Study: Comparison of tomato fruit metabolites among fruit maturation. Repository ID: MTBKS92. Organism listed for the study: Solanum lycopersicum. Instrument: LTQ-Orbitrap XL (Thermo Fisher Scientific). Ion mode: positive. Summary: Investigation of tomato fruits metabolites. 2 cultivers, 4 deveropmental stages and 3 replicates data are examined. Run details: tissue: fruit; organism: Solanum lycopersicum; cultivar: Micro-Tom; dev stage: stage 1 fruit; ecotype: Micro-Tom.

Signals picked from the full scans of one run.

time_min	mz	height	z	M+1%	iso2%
11.67	274.201	1.9e5	1	18	-
11.67	905.256	3.7e4	-	-	-
11.67	198.984	3.7e4	-	-	-
11.67	492.244	3.1e4	-	-	-
11.69	163.039	2.3e5	1	10	-
11.69	369.191	1.1e5	1	25	-
11.69	161.149	9.3e4	2	23	-
11.69	368.259	5.4e4	2	46	-
11.69	193.071	4.5e4	-	-	-
11.72	160.141	1.5e5	-	-	-
11.72	295.102	9.2e4	-	-	-
11.72	251.149	7.1e4	-	-	-
11.72	383.191	4.7e4	-	-	-
11.72	792.402	4.2e4	-	-	-
11.72	754.313	3.7e4	-	-	-
11.75	209.117	1.4e5	1	13	-
11.75	411.162	1.2e5	1	21	-
11.75	794.381	1.1e5	1	37	-
11.75	443.100	7.3e4	-	-	-
11.75	788.391	7.1e4	1	53	-
11.75	191.107	5.0e4	-	-	-
11.75	408.211	4.5e4	-	-	-
11.75	997.454	3.3e4	-	-	-
11.77	187.123	1.2e5	1	18	-
11.77	442.092	6.6e4	-	-	-
11.77	364.142	4.4e4	-	-	-
11.77	544.202	4.4e4	-	-	-
11.77	329.105	4.1e4	-	-	-
11.77	413.139	4.1e4	-	-	-
11.77	432.223	3.8e4	-	-	-
11.80	404.191	8.0e4	-	-	-
11.80	387.165	6.4e4	-	-	-
11.80	225.112	6.1e4	-	-	-
11.80	435.242	3.1e4	-	-	-
11.83	340.160	1.5e5	1	14	-
11.83	354.176	5.2e4	-	-	-
11.83	246.170	4.8e4	-	-	-
11.83	392.192	3.3e4	-	-	-
11.86	556.239	1.7e5	1	29	-
11.86	341.138	7.2e4	-	-	-
11.86	235.185	4.2e4	-	-	-
11.86	427.157	3.3e4	-	-	-
11.86	521.202	3.2e4	-	-	-
11.86	235.175	3.1e4	-	-	-
11.89	474.260	1.5e5	1	24	-
11.89	464.213	5.2e4	-	-	-
11.89	213.112	3.3e4	-	-	-
11.94	189.127	2.1e5	1	13	-
11.94	382.207	8.8e4	-	-	-
12.00	276.217	2.2e5	1	16	-
12.00	124.015	3.1e4	-	-	-
12.00	184.175	2.9e4	-	-	-
12.03	440.148	5.2e4	-	-	-
12.06	487.192	9.7e4	1	22	-
12.06	437.202	9.0e4	-	-	-
12.06	504.219	4.9e4	-	-	-
12.06	325.139	4.1e4	-	-	-
12.06	153.127	4.0e4	-	-	-
12.06	419.191	3.7e4	-	-	-
12.06	454.228	3.6e4	-	-	-
12.06	473.195	3.2e4	-	-	-
12.08	388.254	3.5e4	-	-	-
12.11	444.165	2.6e5	1	26	-
12.11	852.313	5.4e4	1	45	-
12.11	391.196	4.1e4	-	-	-
12.14	462.176	2.3e5	1	26	13
12.17	387.128	1.7e5	1	16	-
12.17	404.155	1.3e5	1	20	-
12.17	230.175	1.1e5	1	18	-
12.17	207.065	8.2e4	-	-	-
12.17	596.255	7.1e4	-	-	-
12.17	368.155	6.4e4	-	-	-
12.17	614.302	4.2e4	-	-	-
12.21	406.243	5.3e4	1	21	-
12.21	626.229	5.2e4	-	-	-
12.21	244.154	3.3e4	-	-	-
12.21	209.154	3.2e4	-	-	-
12.21	290.150	2.9e4	-	-	-
12.24	337.187	6.7e4	1	14	-
12.24	356.191	6.0e4	-	-	-
12.24	475.211	5.8e4	-	-	-
12.24	193.086	4.8e4	-	-	-
12.24	806.308	4.3e4	-	-	-
12.24	390.176	3.5e4	-	-	-
12.24	524.234	3.2e4	-	-	-
12.27	201.008	1.4e5	-	-	-
12.27	400.218	1.2e5	1	20	-
12.27	320.243	7.3e4	-	-	-
12.27	584.255	4.3e4	1	32	-
12.27	320.207	2.8e4	-	-	-
12.33	480.171	4.6e4	-	-	-
12.36	357.118	5.6e4	-	-	-
12.36	339.107	4.7e4	-	-	-
12.36	177.055	3.2e4	-	-	-
12.40	638.229	1.4e5	1	32	-
12.40	348.202	3.0e4	-	-	-
12.43	420.186	1.1e5	1	24	-
12.43	141.959	9.2e4	-	-	-
12.43	361.149	7.3e4	-	-	-
12.43	404.191	5.4e4	-	-	-
12.43	207.102	3.1e4	-	-	-
12.46	264.147	2.3e5	2	38	-
12.46	211.133	1.3e5	1	14	-
12.46	527.286	5.6e4	1	25	-
12.46	392.264	2.7e4	-	-	-
12.49	274.201	1.0e5	1	16	-
12.49	230.147	5.6e4	-	-	-
12.49	528.207	3.3e4	-	-	-
12.52	236.092	4.3e4	-	-	-
12.52	452.249	3.7e4	-	-	-
12.55	130.050	2.2e5	-	-	-
12.55	180.087	1.5e5	-	-	-
12.55	198.097	1.5e5	-	-	-
12.55	204.087	8.2e4	-	-	-
12.55	675.782	6.8e4	2	65	-
12.55	635.248	6.0e4	1	22	-
12.55	104.071	4.9e4	-	-	-
12.55	192.066	3.8e4	-	-	-
12.55	280.995	3.7e4	-	-	-
12.55	340.196	3.3e4	-	-	-
12.55	308.173	3.0e4	-	-	-
12.60	628.245	6.3e4	1	25	-
12.63	384.223	9.5e4	1	14	-
12.63	182.985	9.2e4	-	-	-
12.63	336.155	6.0e4	2	37	-
12.63	445.134	3.4e4	-	-	-
12.63	671.303	2.8e4	-	-	-
12.66	391.196	1.3e5	1	21	-
12.66	382.207	9.0e4	1	15	-
12.66	582.276	5.2e4	1	25	-
12.66	390.139	5.1e4	2	46	-
12.66	205.143	4.1e4	-	-	-
12.66	330.137	3.8e4	-	-	-
12.66	235.175	3.4e4	-	-	-
12.69	436.254	6.9e4	1	17	-
12.69	373.113	6.1e4	-	-	-
12.69	291.180	4.5e4	-	-	-
12.69	516.211	4.2e4	-	-	-
12.69	198.980	3.7e4	-	-	-
12.69	203.128	2.9e4	-	-	-
12.69	271.202	2.7e4	-	-	-
12.72	654.297	2.9e4	-	-	-
12.75	461.228	3.5e4	-	-	-
12.75	386.229	2.9e4	-	-	-
12.78	153.055	2.3e5	1	9	-
12.78	469.132	1.5e5	1	25	-
12.78	285.097	1.4e5	1	11	-
12.78	442.192	1.2e5	1	19	-
12.78	484.200	1.1e5	1	24	-
12.78	702.297	6.6e4	1	35	-
12.78	315.107	4.7e4	-	-	-
12.78	1055.423	3.6e4	-	-	-
12.78	327.387	3.1e4	-	-	-
12.78	259.081	2.9e4	-	-	-
12.78	410.238	2.7e4	-	-	-
12.78	407.155	2.7e4	-	-	-
12.81	492.208	1.5e5	1	21	-
12.81	447.150	9.7e4	1	23	-
12.81	337.176	9.1e4	1	18	-
12.81	910.319	2.8e4	-	-	-
12.84	219.149	1.5e5	1	12	-
12.88	252.087	1.2e5	1	14	-
12.88	422.202	5.8e4	-	-	-
12.91	525.218	7.0e4	-	-	-
12.91	542.244	4.7e4	-	-	-
12.91	436.218	4.5e4	-	-	-
12.91	436.342	3.9e4	-	-	-
12.91	419.191	3.8e4	-	-	-
12.91	437.202	3.5e4	-	-	-
12.91	363.165	2.8e4	-	-	-
12.91	512.270	2.7e4	-	-	-
12.94	675.319	1.6e5	1	26	-
12.94	692.346	4.8e4	-	-	-
12.94	201.112	3.9e4	-	-	-
12.97	428.191	1.1e5	1	18	-
12.97	404.155	5.3e4	-	-	-
12.97	473.195	3.9e4	-	-	-
12.97	153.127	3.4e4	-	-	-
13.00	462.176	2.3e5	1	23	-
13.00	444.165	8.6e4	1	29	-
13.00	198.980	3.0e4	-	-	-
13.04	503.223	7.6e4	1	18	-
13.04	390.249	3.3e4	-	-	-
13.04	326.181	3.2e4	-	-	-
13.07	391.196	1.1e5	1	23	-
13.07	318.191	5.2e4	-	-	-
13.07	1146.754	3.6e4	-	-	-
13.07	462.233	3.6e4	-	-	-
13.07	198.982	2.9e4	-	-	-
13.10	339.107	1.2e5	1	17	-
13.10	548.234	8.6e4	1	25	-
13.10	626.279	3.6e4	-	-	-
13.10	540.229	3.4e4	-	-	-
13.10	327.411	2.9e4	-	-	-
13.13	387.128	1.9e5	1	18	-
13.13	369.118	1.4e5	1	16	-
13.13	207.065	1.2e5	1	15	-
13.13	336.202	3.8e4	-	-	-
13.13	556.239	3.6e4	-	-	-
13.16	635.248	4.2e4	-	-	-
13.22	418.207	3.2e4	-	-	-
13.22	264.147	2.8e4	-	-	-
13.22	272.270	2.7e4	-	-	-
13.25	337.187	1.7e5	1	17	-
13.25	452.249	1.5e5	1	19	-
13.25	352.160	1.4e5	1	16	-
13.25	290.196	6.1e4	-	-	-
13.25	225.112	5.4e4	-	-	-
13.28	207.102	1.7e5	1	11	-
13.28	404.191	1.4e5	1	19	-
13.28	387.165	1.3e5	1	19	-
13.28	232.191	4.2e4	-	-	-
13.31	357.118	5.3e4	-	-	-
13.34	475.211	6.6e4	1	21	-
13.34	652.281	5.1e4	-	-	-
13.34	440.176	3.2e4	-	-	-
13.34	177.055	3.2e4	-	-	-
13.34	374.144	3.1e4	-	-	-
13.37	693.235	3.2e4	-	-	-
13.41	732.308	3.0e4	-	-	-
13.41	473.195	2.9e4	-	-	-
13.44	432.280	4.3e4	-	-	-
13.47	540.229	3.8e4	-	-	-
13.47	267.189	2.9e4	-	-	-
13.50	295.102	4.2e4	-	-	-
13.53	492.207	1.9e5	1	20	-
13.53	166.086	1.5e5	-	-	-
13.53	248.113	1.3e5	1	12	-
13.56	212.092	2.3e5	-	-	-
13.56	180.087	1.3e5	-	-	-
13.56	198.097	1.3e5	-	-	-
13.56	163.060	1.2e5	-	-	-
13.56	204.087	8.9e4	-	-	-
13.56	238.071	7.2e4	-	-	-
13.56	104.071	5.1e4	-	-	-
13.56	236.092	5.0e4	-	-	-
13.56	206.081	3.9e4	-	-	-
13.56	198.976	3.3e4	-	-	-
13.56	161.044	2.8e4	-	-	-
13.59	757.218	1.2e5	1	29	-
13.59	146.081	4.0e4	-	-	-
13.59	251.034	3.3e4	-	-	-
13.59	246.134	3.1e4	-	-	-
13.62	282.097	4.1e4	-	-	-
13.62	476.285	3.6e4	-	-	-
13.65	434.202	6.9e4	-	-	-
13.65	628.245	3.7e4	-	-	-
13.65	235.186	2.9e4	-	-	-
13.68	352.160	8.2e4	-	-	-
13.68	364.197	6.5e4	-	-	-
13.68	404.155	5.8e4	-	-	-
13.68	177.034	4.7e4	-	-	-
13.68	524.234	2.9e4	-	-	-
13.71	240.159	2.5e5	1	15	-
13.71	582.276	1.2e5	1	26	-
13.71	376.233	4.0e4	-	-	-
13.75	465.281	7.4e4	1	18	-
13.78	408.223	4.1e4	-	-	-
13.81	459.216	9.5e4	1	25	-
13.81	231.106	7.5e4	-	-	-
13.81	182.081	3.5e4	-	-	-
13.81	406.134	2.9e4	-	-	-
13.84	232.191	2.8e5	1	11	-
13.84	153.127	8.1e4	-	-	-
13.84	490.192	5.8e4	1	27	-
13.84	454.228	3.6e4	-	-	-
13.84	516.211	3.2e4	-	-	-
13.87	437.202	1.2e5	1	18	-
13.87	419.191	1.1e5	1	16	-
13.90	235.175	4.8e4	-	-	-
13.90	475.211	3.8e4	-	-	-
13.93	249.060	1.1e5	-	-	-
13.93	231.050	9.1e4	-	-	-
13.93	351.129	3.8e4	-	-	-
13.93	266.087	2.9e4	-	-	-
13.93	476.191	2.8e4	-	-	-
13.96	546.254	5.4e4	1	34	-
13.96	315.107	4.1e4	-	-	-
13.99	387.128	1.9e5	1	21	-
13.99	272.270	8.3e4	-	-	-
13.99	235.185	3.9e4	-	-	-
13.99	265.023	3.2e4	-	-	-
14.02	254.102	1.5e5	-	-	-
14.02	207.065	1.1e5	-	-	-
14.02	180.087	1.1e5	-	-	-
14.02	231.106	7.0e4	-	-	-
14.02	238.071	6.1e4	-	-	-
14.02	103.095	5.2e4	-	-	-
14.02	104.071	4.7e4	-	-	-
14.02	192.066	3.9e4	-	-	-
14.02	219.076	3.1e4	-	-	-
14.02	224.055	3.0e4	-	-	-
14.05	354.191	3.1e4	-	-	-
14.08	474.176	1.1e5	1	27	-
14.15	306.191	4.6e4	-	-	-
14.15	353.166	4.5e4	-	-	-
14.15	408.259	4.4e4	-	-	-
14.18	235.175	3.2e4	-	-	-
14.21	284.018	5.4e4	-	-	-
14.21	282.021	4.9e4	-	-	-
14.21	351.203	4.7e4	-	-	-
14.21	235.185	4.2e4	-	-	-
14.21	420.259	3.5e4	-	-	-
14.24	237.087	1.7e5	-	-	-
14.24	198.097	1.1e5	-	-	-
14.24	143.034	6.5e4	-	-	-
14.24	238.071	6.3e4	-	-	-
14.24	789.208	6.0e4	-	-	-
14.24	195.085	5.3e4	-	-	-
14.24	104.071	4.3e4	-	-	-
14.24	146.081	3.7e4	-	-	-
14.24	198.976	3.2e4	-	-	-
14.24	210.076	3.0e4	-	-	-
14.24	161.044	2.8e4	-	-	-
14.27	700.281	1.3e5	1	27	-
14.27	315.180	7.2e4	-	-	-
14.27	540.229	6.4e4	-	-	-
14.30	135.117	1.6e5	1	13	-
14.30	333.191	1.4e5	1	16	-
14.30	153.127	1.3e5	1	8	-
14.30	387.201	3.9e4	-	-	-
14.30	107.086	3.4e4	-	-	-
14.33	369.118	1.6e5	1	18	-
14.33	350.217	8.6e4	1	17	-
14.33	615.241	7.5e4	1	29	-
14.33	378.248	4.4e4	-	-	-
14.37	177.055	5.2e4	-	-	-
14.37	502.228	4.4e4	-	-	-
14.37	669.361	4.1e4	-	-	-
14.37	468.244	3.1e4	-	-	-
14.37	366.212	3.1e4	-	-	-
14.40	243.123	1.7e5	1	15	-
14.40	225.112	6.8e4	-	-	-
14.40	304.175	5.6e4	-	-	-
14.40	444.244	5.3e4	-	-	-
14.40	556.204	3.5e4	-	-	-
14.40	207.102	3.3e4	-	-	-
14.40	187.133	3.2e4	-	-	-
14.40	394.243	2.8e4	-	-	-
14.43	195.085	5.6e4	-	-	-
14.43	236.092	5.2e4	-	-	-
14.46	204.087	8.1e4	-	-	-
14.46	384.223	3.4e4	-	-	-
14.49	582.276	7.1e4	1	26	-
14.52	605.237	6.9e4	1	27	-
14.52	682.255	4.5e4	-	-	-
14.59	556.239	8.2e4	1	21	-
14.59	364.197	6.4e4	1	20	-
14.59	359.149	3.9e4	-	-	-
14.62	430.255	1.3e5	1	25	-
14.62	490.228	9.5e4	1	25	-
14.62	629.256	7.4e4	1	32	-
14.62	702.297	4.9e4	1	27	-
14.62	476.306	4.8e4	-	-	-
14.62	225.149	3.9e4	-	-	-
14.65	473.202	6.4e4	-	-	-
14.65	104.071	4.3e4	-	-	-
14.65	455.191	3.2e4	-	-	-
14.68	180.087	1.0e5	-	-	-
14.68	198.097	9.1e4	-	-	-
14.68	643.272	3.6e4	-	-	-
14.68	251.034	3.2e4	-	-	-
14.68	264.181	3.0e4	-	-	-
14.68	344.137	3.0e4	-	-	-
14.71	473.213	1.5e5	1	23	-
14.71	456.186	7.8e4	-	-	-
14.71	302.232	6.9e4	1	15	-
14.71	479.202	6.4e4	1	35	-
14.71	179.183	3.3e4	-	-	-
14.74	864.483	5.9e4	1	44	-
14.74	480.168	3.4e4	-	-	-
14.80	700.281	8.8e4	1	26	-
14.84	240.159	2.7e4	-	-	-
14.90	556.239	7.2e4	1	29	-
14.90	102.055	6.4e4	-	-	-
14.90	198.976	3.4e4	-	-	-
14.90	503.191	2.8e4	-	-	-
14.94	482.259	1.4e5	1	20	-
14.94	354.176	1.4e5	1	14	-
14.94	304.121	5.1e4	-	-	-
14.94	286.111	3.3e4	-	-	-
14.94	730.292	3.2e4	-	-	-
14.96	447.222	8.2e4	1	22	-
14.96	204.087	7.5e4	-	-	-
14.96	465.233	5.8e4	-	-	-
15.03	300.123	3.6e4	-	-	-
15.03	570.218	3.5e4	-	-	-
15.03	510.218	3.3e4	-	-	-
15.06	462.176	1.6e5	1	22	-
15.09	338.196	7.1e4	-	-	-
15.09	282.112	6.0e4	-	-	-
15.09	294.134	5.5e4	-	-	-
15.09	362.217	4.2e4	-	-	-
15.13	195.085	5.8e4	-	-	-
15.13	249.148	3.3e4	-	-	-
15.16	212.092	2.1e5	-	-	-
15.16	198.097	9.2e4	-	-	-
15.16	465.280	8.6e4	1	27	-
15.16	204.087	7.4e4	-	-	-
15.16	700.281	6.9e4	1	34	-
